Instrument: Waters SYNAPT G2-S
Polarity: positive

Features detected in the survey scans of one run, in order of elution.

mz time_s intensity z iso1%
265.141 586 4.0e2 - -
195.123 586 3.8e2 - -
421.146 586 3.8e2 - -
750.785 586 3.2e2 - -
184.112 586 3.2e2 - -
326.809 586 2.6e2 - -
191.103 586 2.4e2 - -
252.876 590 9.2e2 - -
177.113 590 6.3e2 - -
137.071 590 4.9e2 - -
610.180 590 4.6e2 - -
780.146 590 4.2e2 - -
451.300 590 3.6e2 - -
162.113 590 2.8e2 - -
787.593 590 2.4e2 - -
171.149 594 2.0e3 - -
501.372 594 9.4e2 - -
216.836 594 8.7e2 - -
320.863 594 7.6e2 - -
187.094 594 6.7e2 - -
258.279 594 5.9e2 - -
226.159 594 4.9e2 - -
395.240 594 4.5e2 - -
577.243 594 3.7e2 - -
308.206 594 3.6e2 - -
377.118 594 2.8e2 - -
788.584 594 2.8e2 - -
338.107 594 2.5e2 - -
149.105 594 2.0e2 - -
286.310 594 2.0e2 - -
413.322 599 1.6e3 - -
301.074 599 1.5e3 1 25
236.167 599 9.1e2 - -
405.172 599 8.6e2 - -
457.347 599 7.0e2 - -
304.300 599 6.1e2 - -
307.188 599 4.4e2 - -
382.315 599 4.3e2 - -
359.106 599 3.8e2 - -
261.109 602 1.6e3 - -
343.131 602 1.1e3 1 20
162.102 602 8.3e2 - -
289.152 602 6.7e2 - -
289.125 602 6.1e2 - -
399.248 602 4.8e2 - -
229.068 602 4.8e2 - -
153.113 602 4.5e2 - -
771.608 602 4.3e2 - -
335.217 602 3.5e2 - -
152.082 602 3.3e2 - -
120.081 602 3.0e2 - -
179.116 602 2.9e2 - -
257.099 602 2.8e2 - -
284.814 602 2.6e2 - -
171.120 602 2.3e2 - -
466.317 606 9.7e2 - -
549.411 606 9.7e2 - -
634.872 606 4.5e2 - -
410.848 606 2.9e2 - -
242.847 606 2.9e2 - -
457.321 606 2.6e2 - -
284.295 610 2.0e3 - -
327.100 610 1.2e3 - -
230.248 610 1.1e3 - -
383.309 610 7.3e2 - -
691.488 610 6.1e2 - -
113.963 610 4.8e2 - -
150.092 610 4.7e2 - -
329.190 610 4.3e2 - -
359.204 610 3.8e2 - -
472.810 610 3.2e2 - -
167.079 610 3.1e2 - -
352.800 610 2.9e2 - -
132.988 610 2.1e2 - -
201.073 614 1.2e3 - -
331.208 614 9.8e2 - -
385.234 614 6.2e2 - -
427.338 614 4.9e2 - -
165.102 614 3.6e2 - -
130.159 614 3.1e2 - -
540.795 614 2.8e2 - -
612.178 614 2.8e2 - -
269.135 614 2.6e2 - -
180.113 619 4.7e2 - -
379.114 619 3.5e2 - -
452.833 619 3.4e2 - -
100.076 619 3.2e2 - -
262.180 619 3.0e2 - -
349.270 622 7.3e2 - -
274.169 622 4.5e2 - -
289.156 622 3.7e2 - -
317.138 622 3.0e2 - -
207.124 622 2.6e2 - -
846.698 622 2.4e2 - -
175.099 622 2.3e2 - -
376.215 622 2.2e2 - -
317.120 627 2.0e3 - -
243.120 627 1.1e3 - -
261.131 627 1.1e3 - -
258.278 627 6.2e2 - -
